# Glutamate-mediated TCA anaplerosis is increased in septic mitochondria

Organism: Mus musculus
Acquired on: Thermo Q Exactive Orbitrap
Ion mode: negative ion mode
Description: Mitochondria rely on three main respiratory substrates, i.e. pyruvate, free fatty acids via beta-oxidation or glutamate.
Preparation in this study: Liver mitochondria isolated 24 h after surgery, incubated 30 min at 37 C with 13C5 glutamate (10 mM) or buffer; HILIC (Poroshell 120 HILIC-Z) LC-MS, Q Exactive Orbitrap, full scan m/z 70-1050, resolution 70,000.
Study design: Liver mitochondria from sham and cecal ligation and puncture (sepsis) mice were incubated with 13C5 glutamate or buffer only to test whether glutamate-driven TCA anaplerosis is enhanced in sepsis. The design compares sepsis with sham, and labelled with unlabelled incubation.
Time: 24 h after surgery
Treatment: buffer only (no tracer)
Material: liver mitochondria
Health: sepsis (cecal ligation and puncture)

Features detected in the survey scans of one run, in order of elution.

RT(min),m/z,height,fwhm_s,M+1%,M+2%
26.77,181.010,4.4e5,141,-,-
26.77,227.091,3.3e5,182,-,-
26.77,227.166,3.0e5,7,16,-
26.79,309.219,6.6e5,8,16,-
26.79,253.193,2.2e5,8,-,-
26.80,345.017,6.9e5,180,10,-
26.80,246.982,3.0e5,144,-,-
26.80,277.029,1.9e5,173,-,-
26.80,140.108,3.8e6,9,8,-
26.80,211.135,3.4e6,8,14,-
26.80,266.214,3.2e6,8,17,-
26.80,326.235,3.2e6,8,18,2
26.80,302.190,3.7e5,8,-,-
26.81,299.235,3.7e6,17,16,-
26.81,167.145,6.6e5,8,13,-
26.81,381.238,5.1e5,8,20,-
26.82,401.340,1.1e6,10,-,-
26.82,383.257,1.1e6,7,25,-
26.82,280.193,9.3e5,8,20,9
26.82,547.330,8.2e5,14,37,-
26.82,225.162,6.5e5,7,15,-
26.82,272.188,3.9e5,7,-,-
26.82,154.064,2.0e5,7,-,-
26.82,317.022,1.8e5,142,-,-
26.83,194.156,2.9e6,8,12,-
26.83,239.068,9.0e5,6,-,-
26.83,318.185,4.3e5,8,17,-
26.83,223.135,2.4e5,8,-,-
26.83,297.048,1.9e5,9,-,-
26.84,283.105,1.8e5,107,-,-
26.85,402.343,2.4e5,11,-,-
26.86,367.262,3.0e5,6,27,-
26.86,377.295,1.8e5,10,-,-
26.87,142.124,1.7e6,6,9,-
26.87,318.981,5.1e5,5,-,-
26.87,223.084,2.8e5,15,-,-
26.87,362.971,2.1e5,5,-,-
26.88,198.187,4.0e6,5,14,-
26.88,339.303,2.0e6,10,20,-
26.88,400.328,3.3e5,11,-,-
26.88,406.184,3.2e5,6,21,-
26.88,99.007,2.8e5,80,-,-
26.89,113.022,9.4e5,175,-,-
26.89,324.180,3.1e5,6,-,-
26.89,375.280,2.8e5,12,-,-
26.89,214.146,2.0e5,7,-,-
26.90,256.193,9.2e5,6,14,-
26.90,251.166,3.6e5,8,17,-
26.90,196.099,2.1e5,12,-,-
26.91,353.246,8.3e5,11,21,-
26.92,236.106,4.3e6,6,15,-
26.92,375.180,1.6e6,6,21,-
26.92,220.148,1.2e6,6,15,-
26.92,457.184,2.9e5,7,24,-
26.93,169.049,8.2e5,211,-,-
26.94,221.155,2.7e6,6,16,-
26.94,312.292,1.4e6,7,20,-
26.94,296.188,3.8e5,19,-,-
26.95,191.108,9.8e5,6,13,-
26.95,254.177,3.1e5,15,22,-
26.95,345.277,2.7e5,12,-,-
26.95,310.204,2.4e5,6,-,-
26.95,167.108,2.3e5,9,-,-
26.95,239.166,2.1e5,8,-,-
26.96,263.013,6.5e5,180,-,-
26.96,312.183,3.0e5,27,-,-
26.96,353.282,2.7e5,8,21,-
26.97,155.108,3.2e5,8,-,-
26.97,264.198,2.2e5,14,-,-
26.98,303.006,2.8e5,143,-,-
26.98,299.187,2.4e5,9,-,-
26.98,209.005,1.9e5,183,-,-
26.98,325.251,1.9e5,13,-,-
26.99,96.960,1.1e6,218,-,-
26.99,374.246,6.8e5,8,21,-
26.99,434.268,2.1e5,8,30,-
26.99,367.298,2.1e5,18,-,-
27.00,227.130,3.0e5,9,-,-
27.00,155.072,2.1e5,47,-,-
27.01,309.172,3.3e5,6,24,-
27.01,395.329,2.5e5,7,30,-
27.03,318.185,4.4e5,8,17,32
27.04,342.230,2.9e6,8,19,-
27.04,266.177,1.0e6,9,15,-
27.06,283.240,1.1e6,8,17,-
27.06,319.217,4.1e5,7,15,-
27.07,343.261,2.2e6,8,20,-
27.07,235.018,1.8e5,122,-,-
27.08,200.946,2.2e5,151,-,-
27.08,321.133,2.1e5,6,-,-
27.09,195.140,1.9e6,6,13,-
27.10,239.130,2.5e6,6,13,-
27.10,328.214,2.6e5,10,-,-
27.12,411.288,2.1e5,11,22,-
27.14,241.145,3.1e5,6,-,-
27.14,278.177,2.0e5,14,-,-
27.15,320.201,2.0e6,8,19,34
27.15,183.140,7.9e5,8,11,-
27.15,100.077,6.1e5,8,-,-
27.15,444.335,2.7e5,8,28,-
27.15,305.165,2.4e5,8,-,-
27.16,269.188,1.3e6,8,16,-
27.16,284.224,7.2e5,9,18,-
27.16,241.193,1.8e5,9,-,-
27.17,512.409,2.9e5,6,26,-
27.17,391.184,2.6e5,5,-,-
27.17,568.497,2.1e5,8,35,-
27.18,199.146,3.7e6,8,12,-
27.18,183.187,1.1e6,6,11,-
27.18,227.177,9.1e5,6,11,-
27.18,309.181,8.8e5,6,17,-
27.18,330.230,3.9e5,8,-,-
27.18,181.172,3.2e5,6,-,-
27.18,294.172,2.2e5,38,-,-
27.18,384.244,2.0e5,8,-,-
27.19,339.303,3.0e6,11,22,3
27.19,399.324,2.0e6,11,24,-
27.19,375.280,3.3e5,11,-,-
27.19,167.108,2.1e5,5,-,-
27.19,697.539,2.0e5,5,49,-
27.20,251.052,2.2e5,145,-,-
27.22,216.161,6.0e5,7,12,-
27.22,380.168,2.8e5,6,22,-
27.23,298.165,8.0e5,6,16,-
27.24,353.246,1.9e6,6,22,-
27.24,299.235,1.3e6,8,18,-
27.24,435.249,2.2e5,5,-,-
27.24,381.238,2.1e5,5,-,-
27.26,280.193,1.5e6,11,19,-
27.26,208.135,3.6e5,21,-,-
27.26,377.295,2.4e5,9,-,-
27.27,237.150,1.7e6,8,14,-
27.27,401.340,1.4e6,10,-,-
27.27,276.161,1.2e6,6,16,-
27.29,367.262,3.4e5,6,27,-
27.31,194.156,1.0e6,8,14,-
27.31,402.343,3.6e5,10,-,-
27.32,140.108,2.3e6,8,8,-
27.32,266.213,2.2e6,8,17,-
27.32,326.235,1.9e6,8,18,-
27.32,302.190,3.2e5,8,16,30
27.32,200.166,2.0e5,25,-,-
27.32,280.120,1.9e5,6,-,-
27.33,309.172,4.2e5,5,18,-
27.34,157.124,2.3e6,8,10,-
27.34,212.166,6.3e5,18,15,-
27.34,201.150,1.9e5,10,-,-
27.35,239.127,3.7e5,7,-,-
27.36,227.166,2.6e6,9,13,-
27.37,281.224,1.4e6,8,17,-
27.37,341.246,6.8e5,8,22,-
27.39,306.209,4.0e5,5,19,-
27.39,324.180,1.9e5,6,-,-
27.41,256.193,1.8e6,6,16,-
27.44,312.292,5.5e5,17,21,-
27.44,396.277,2.2e5,19,29,-
27.44,297.219,2.2e5,8,22,-
27.45,265.229,4.3e6,10,18,2
27.46,213.150,2.8e5,8,-,-
27.48,253.084,1.9e5,5,-,-
27.49,362.246,5.6e5,7,21,-
27.49,270.208,3.6e5,6,16,-
27.50,499.308,1.8e5,12,-,-
27.51,110.976,4.3e6,123,-,-
27.51,295.240,1.2e6,10,18,-
27.52,419.293,3.5e5,8,27,-
27.52,229.182,2.1e5,6,-,-
27.53,115.077,2.0e5,6,-,-
27.54,290.198,4.2e5,8,14,-
27.55,257.177,6.3e5,6,16,-
27.56,275.187,3.3e6,14,17,-
27.58,125.097,1.8e6,18,9,-
27.58,300.219,3.2e5,7,15,-
27.58,265.182,2.3e5,9,-,-
27.58,309.219,2.2e5,9,-,-
27.60,243.161,1.4e6,7,14,-
27.60,205.124,7.7e5,5,15,-
27.60,321.256,3.2e5,8,23,-
27.62,87.044,2.7e5,6,-,-
27.63,268.193,1.2e6,6,15,-
27.63,201.150,3.9e5,8,15,-
27.64,350.196,2.8e5,6,18,-
27.65,395.330,7.1e5,8,26,-
27.65,249.151,5.9e5,8,19,-
27.66,735.528,8.8e5,5,41,11
27.66,531.268,8.7e5,6,24,-
27.66,757.509,3.6e5,5,48,-
27.66,368.260,3.4e5,5,-,-
27.66,407.199,3.1e5,8,26,-
27.66,279.209,2.1e5,8,-,-
27.67,449.265,4.4e6,6,21,3
27.67,128.108,4.8e5,6,-,-
27.67,430.258,2.5e5,6,-,-
27.68,471.247,2.2e5,5,-,-
27.68,263.214,1.9e5,11,-,-
27.69,295.204,6.5e5,9,21,-
27.69,219.125,4.6e5,9,-,-
27.69,297.219,3.7e5,7,18,-
27.69,245.188,3.3e5,9,19,-
27.69,312.219,2.1e5,8,-,-
